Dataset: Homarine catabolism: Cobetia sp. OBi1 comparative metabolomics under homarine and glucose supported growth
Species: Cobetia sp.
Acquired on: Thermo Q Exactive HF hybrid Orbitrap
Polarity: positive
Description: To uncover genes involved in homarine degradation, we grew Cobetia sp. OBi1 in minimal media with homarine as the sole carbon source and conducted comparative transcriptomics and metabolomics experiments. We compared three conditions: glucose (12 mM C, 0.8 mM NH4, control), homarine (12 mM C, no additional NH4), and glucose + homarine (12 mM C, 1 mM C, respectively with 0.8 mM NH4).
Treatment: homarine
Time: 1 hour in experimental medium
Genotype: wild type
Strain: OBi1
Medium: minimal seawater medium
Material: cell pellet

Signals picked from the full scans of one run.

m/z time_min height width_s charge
150.091 20.53 9.4e3 96 -
401.887 20.53 8.3e3 40 -
422.868 20.60 7.1e3 52 -
119.084 20.62 7.0e3 28 -
282.030 20.64 1.6e4 41 -
392.288 20.64 7.8e3 65 -
274.944 20.64 7.6e3 50 -
313.000 20.66 7.8e3 23 -
106.053 20.66 7.8e3 44 -
106.066 20.69 7.3e3 17 -
180.904 20.73 7.9e3 98 -
382.130 20.73 7.8e3 43 -
129.102 20.73 7.6e3 35 -
496.871 20.74 8.1e3 26 -
143.082 20.76 2.2e4 5 -
244.024 20.76 1.2e4 76 -
180.895 20.76 1.2e4 135 -
222.911 20.76 8.8e3 8 -
198.017 20.76 8.7e3 17 -
151.097 20.78 8.2e3 42 -
164.034 20.78 6.9e3 15 -
193.134 20.80 7.6e3 46 -
96.053 20.80 7.2e3 17 -
536.165 20.80 7.1e3 55 -
250.051 20.80 7.0e3 15 -
228.232 20.81 8.7e3 61 -
98.080 20.81 8.6e3 5 -
152.082 20.81 8.2e3 30 -
130.050 20.85 7.0e3 11 -
335.945 20.88 7.0e3 21 -
429.016 20.90 8.5e3 29 -
130.098 20.92 7.6e3 22 -
140.071 20.92 7.1e3 18 -
82.066 20.94 7.3e3 9 -
104.107 20.94 7.0e3 16 -
126.092 20.95 7.1e3 14 -
156.102 20.97 7.2e3 18 -
356.881 20.99 6.9e3 19 -
218.896 21.01 8.0e3 10 -
157.029 21.01 7.5e3 50 -
171.138 21.02 7.1e3 9 -
267.977 21.09 6.9e3 43 -
106.065 21.11 9.9e3 32 -
193.134 21.11 8.3e3 14 -
167.107 21.15 7.8e3 72 -
336.860 21.18 1.1e4 36 -
97.051 21.18 8.4e3 18 -
140.107 21.18 8.3e3 65 -
308.883 21.18 6.9e3 19 -
96.053 21.20 7.6e3 26 -
151.097 21.20 6.9e3 8 -
139.087 21.20 6.9e3 44 -
468.855 21.21 7.6e3 50 -
134.096 21.21 7.4e3 29 -
222.966 21.23 1.2e4 49 -
414.837 21.25 7.8e3 31 -
277.098 21.27 9.4e3 24 -
98.985 21.27 8.0e3 22 -
199.950 21.28 7.1e3 29 -
158.118 21.30 7.2e3 8 -
145.097 21.32 8.8e3 12 -
101.060 21.32 8.2e3 46 -
392.288 21.35 7.7e3 43 -
259.916 21.37 1.2e4 48 -
218.896 21.37 7.5e3 22 -
114.559 21.39 8.7e3 130 -
180.904 21.39 7.7e3 57 -
468.855 21.39 7.4e3 23 -
343.295 21.41 6.9e3 26 -
153.033 21.44 8.6e3 48 -
156.102 21.44 7.3e3 42 -
151.097 21.46 8.0e3 12 -
164.034 21.46 7.9e3 13 -
174.001 21.46 7.5e3 17 -
119.084 21.46 7.1e3 23 -
104.107 21.51 7.4e3 37 -
113.079 21.51 7.1e3 10 -
171.138 21.53 7.5e3 19 -
141.091 21.53 7.1e3 47 -
256.984 21.55 7.2e3 23 -
140.071 21.60 7.4e3 15 -
181.048 21.60 6.9e3 39 -
242.999 21.62 7.6e3 30 -
165.063 21.69 7.3e3 18 -
311.945 21.78 7.6e3 110 -
261.946 21.79 6.9e3 16 -
434.869 21.81 8.1e3 9 -
145.097 21.81 7.6e3 26 -
120.081 21.84 9.0e3 7 -
296.926 21.90 7.1e3 16 -
